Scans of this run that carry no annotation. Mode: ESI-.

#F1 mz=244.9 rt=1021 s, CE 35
116.3 (74), 132.4 (15), 154.2 (18), 158.5 (29), 160.5 (18), 178.4 (32), 180.4 (100), 184.0 (13), 198.4 (13), 199.9 (15), 204.3 (82), 216.6 (13), 224.2 (53), 227.9 (13)

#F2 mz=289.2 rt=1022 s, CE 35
130.1 (55), 152.2 (23), 156.3 (20), 158.5 (22), 164.3 (68), 200.3 (40), 202.7 (27), 204.4 (76), 208.2 (23), 227.9 (34), 228.9 (30), 242.8 (40), 248.5 (100), 268.4 (50)

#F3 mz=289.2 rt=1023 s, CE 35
164.4 (86), 175.0 (27), 184.4 (59), 200.8 (100), 206.4 (29), 210.6 (25), 224.3 (41), 228.4 (34), 232.3 (25), 234.4 (55), 242.3 (41), 244.3 (45), 248.2 (64), 268.4 (57)

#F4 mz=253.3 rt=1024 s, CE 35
120.2 (32), 124.3 (24), 144.4 (100), 148.3 (83), 164.5 (36), 165.3 (29), 168.4 (97), 172.4 (23), 188.4 (50), 192.2 (21), 204.3 (18), 208.3 (40), 212.5 (56), 232.2 (98)

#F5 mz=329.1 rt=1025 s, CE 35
116.3 (34), 136.3 (42), 156.2 (18), 160.4 (64), 180.4 (100), 200.5 (44), 204.4 (25), 224.5 (27), 226.5 (21), 244.1 (37), 248.4 (24), 268.4 (43), 282.5 (26), 308.6 (91)

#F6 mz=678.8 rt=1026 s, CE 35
318.5 (100), 340.3 (53), 362.3 (49), 372.3 (44), 394.8 (40), 398.4 (42), 454.6 (43), 510.4 (46), 600.3 (58), 602.3 (75), 604.4 (51), 658.7 (43), 660.5 (74), 678.6 (78)

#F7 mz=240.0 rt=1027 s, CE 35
155.5 (9), 163.5 (5), 199.3 (5), 219.4 (100), 221.2 (2)

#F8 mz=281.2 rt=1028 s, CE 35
118.3 (6), 130.6 (11), 132.3 (6), 152.4 (8), 176.5 (14), 178.3 (7), 192.3 (19), 196.4 (13), 200.9 (7), 220.5 (10), 234.4 (100), 236.5 (9), 238.4 (85), 260.1 (20)

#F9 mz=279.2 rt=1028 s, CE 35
106.4 (22), 130.3 (50), 150.2 (9), 150.5 (11), 160.7 (22), 194.3 (29), 216.3 (37), 218.3 (22), 232.2 (7), 236.3 (100), 237.2 (12), 258.4 (57), 260.1 (8), 279.1 (19)

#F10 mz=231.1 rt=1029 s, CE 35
116.3 (42), 126.3 (21), 130.1 (12), 142.3 (52), 146.3 (16), 158.2 (37), 166.4 (21), 170.4 (63), 184.4 (12), 186.3 (12), 188.5 (13), 190.3 (100), 210.4 (73), 231.5 (30)

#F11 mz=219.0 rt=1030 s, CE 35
114.1 (4), 154.2 (27), 155.2 (7), 156.3 (34), 158.3 (17), 171.5 (11), 172.4 (100), 173.5 (3), 174.5 (3), 176.4 (7), 178.5 (10), 198.3 (25), 200.2 (3), 219.2 (5)

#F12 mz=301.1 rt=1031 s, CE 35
152.3 (4), 196.4 (6), 216.1 (3), 236.4 (9), 238.1 (2), 240.5 (3), 254.6 (3), 260.3 (5), 280.2 (100), 282.5 (5), 301.3 (5)

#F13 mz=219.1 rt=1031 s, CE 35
132.4 (6), 138.2 (2), 154.2 (26), 156.3 (19), 158.2 (10), 172.4 (100), 173.1 (9), 176.3 (3), 178.4 (6), 198.4 (23), 219.0 (6)

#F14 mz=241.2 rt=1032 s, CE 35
132.5 (8), 152.5 (6), 158.3 (2), 176.3 (4), 220.3 (100), 221.8 (3), 241.0 (15), 241.5 (10)

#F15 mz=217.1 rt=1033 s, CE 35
112.3 (18), 128.4 (10), 132.3 (29), 152.3 (34), 154.3 (37), 156.4 (100), 158.3 (8), 159.7 (20), 172.4 (9), 176.5 (42), 178.4 (21), 179.1 (9), 189.7 (10), 196.4 (55)

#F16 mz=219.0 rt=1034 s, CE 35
133.9 (4), 135.3 (3), 136.4 (3), 142.4 (2), 154.3 (48), 156.3 (17), 158.3 (13), 171.4 (8), 172.5 (100), 173.3 (16), 178.4 (3), 198.4 (38), 200.4 (7)

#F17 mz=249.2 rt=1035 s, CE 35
116.4 (16), 144.3 (24), 156.2 (19), 158.4 (31), 159.2 (31), 164.3 (85), 176.2 (87), 180.8 (13), 188.4 (28), 204.7 (69), 208.5 (48), 220.3 (9), 228.3 (100), 249.5 (84)

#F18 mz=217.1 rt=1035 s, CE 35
128.4 (11), 132.3 (14), 148.4 (26), 154.3 (20), 156.3 (100), 158.3 (9), 168.8 (21), 170.3 (9), 172.4 (8), 188.5 (14), 189.3 (8), 196.2 (33), 198.3 (14), 217.1 (36)

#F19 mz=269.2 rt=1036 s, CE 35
110.2 (19), 120.2 (14), 140.2 (35), 156.3 (16), 162.4 (18), 164.4 (52), 172.5 (12), 184.7 (39), 198.5 (14), 200.5 (18), 204.5 (36), 208.4 (15), 228.3 (58), 248.2 (100)

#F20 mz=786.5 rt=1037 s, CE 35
152.2 (17), 280.5 (17), 280.9 (15), 388.7 (12), 396.7 (9), 416.7 (100), 434.6 (72), 466.6 (13), 526.0 (7), 638.9 (10), 697.4 (8), 699.1 (35), 768.7 (11), 786.2 (10)

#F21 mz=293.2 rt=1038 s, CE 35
112.3 (5), 118.5 (4), 121.4 (8), 180.6 (7), 204.2 (5), 208.4 (11), 228.3 (11), 232.4 (16), 235.9 (15), 238.4 (19), 242.4 (4), 246.2 (8), 272.4 (10), 274.2 (100)

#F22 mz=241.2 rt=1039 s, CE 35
116.2 (15), 130.4 (30), 132.3 (61), 150.3 (100), 154.3 (15), 156.4 (65), 158.5 (16), 170.3 (20), 192.4 (27), 196.5 (58), 200.7 (25), 220.4 (81), 221.1 (18), 222.3 (16)

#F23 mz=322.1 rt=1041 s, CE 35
134.1 (4), 146.6 (6), 147.3 (100), 148.1 (15), 163.4 (7), 175.4 (5), 193.2 (6), 197.3 (4), 210.1 (5), 214.3 (4), 257.2 (8), 275.5 (14), 301.4 (23), 303.1 (30)

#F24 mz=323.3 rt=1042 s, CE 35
178.4 (43), 192.5 (44), 196.3 (20), 198.4 (76), 218.3 (71), 220.3 (31), 238.4 (20), 254.5 (24), 258.4 (34), 262.5 (19), 278.5 (19), 282.3 (40), 302.4 (100), 304.4 (28)

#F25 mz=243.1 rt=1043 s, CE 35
110.6 (13), 116.1 (16), 128.6 (14), 130.2 (100), 136.4 (12), 146.1 (16), 154.2 (25), 174.3 (34), 180.5 (45), 181.8 (29), 198.4 (26), 202.4 (25), 222.3 (65), 224.9 (18)

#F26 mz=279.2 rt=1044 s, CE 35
120.1 (8), 174.2 (40), 178.3 (9), 186.4 (9), 194.1 (10), 198.2 (8), 211.8 (12), 214.3 (19), 228.6 (8), 232.3 (100), 238.4 (30), 258.3 (30), 260.5 (17), 279.2 (15)

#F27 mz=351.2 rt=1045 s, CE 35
136.6 (24), 202.3 (26), 203.9 (18), 222.2 (21), 224.4 (36), 226.5 (100), 232.1 (33), 246.4 (66), 248.2 (37), 266.3 (31), 302.4 (34), 310.4 (88), 330.4 (74), 332.5 (27)

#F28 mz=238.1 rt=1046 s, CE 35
109.1 (14), 138.2 (10), 149.2 (25), 156.7 (21), 164.2 (14), 177.7 (11), 180.9 (17), 192.2 (11), 193.3 (31), 194.3 (17), 199.8 (46), 217.3 (100), 219.4 (10), 238.4 (36)

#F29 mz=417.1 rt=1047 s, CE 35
248.4 (37), 272.3 (29), 292.4 (24), 304.3 (18), 312.4 (27), 316.3 (17), 330.2 (24), 332.3 (62), 336.4 (43), 352.3 (49), 356.5 (100), 376.4 (42), 396.4 (45), 398.3 (21)

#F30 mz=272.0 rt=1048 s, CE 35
100.1 (100), 155.2 (31), 171.5 (49), 172.1 (11), 183.3 (57), 191.2 (26), 203.3 (6), 207.5 (13), 225.4 (17), 227.5 (31), 228.3 (6), 251.5 (13), 272.1 (10)

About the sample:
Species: Mus musculus
MS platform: ABI Sciex 5500 QTrap
Method: EMS with IDA, negative mode, C18
Time: embryonic day 18.5
Material: embryonic eye lens
Genotype: wild type
Sample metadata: sample source: Eye lens tissue
Dataset: Deficiency in glutathione peroxidase 4 (GPX4) results in abnormal lens development and newborn cataract
Accession: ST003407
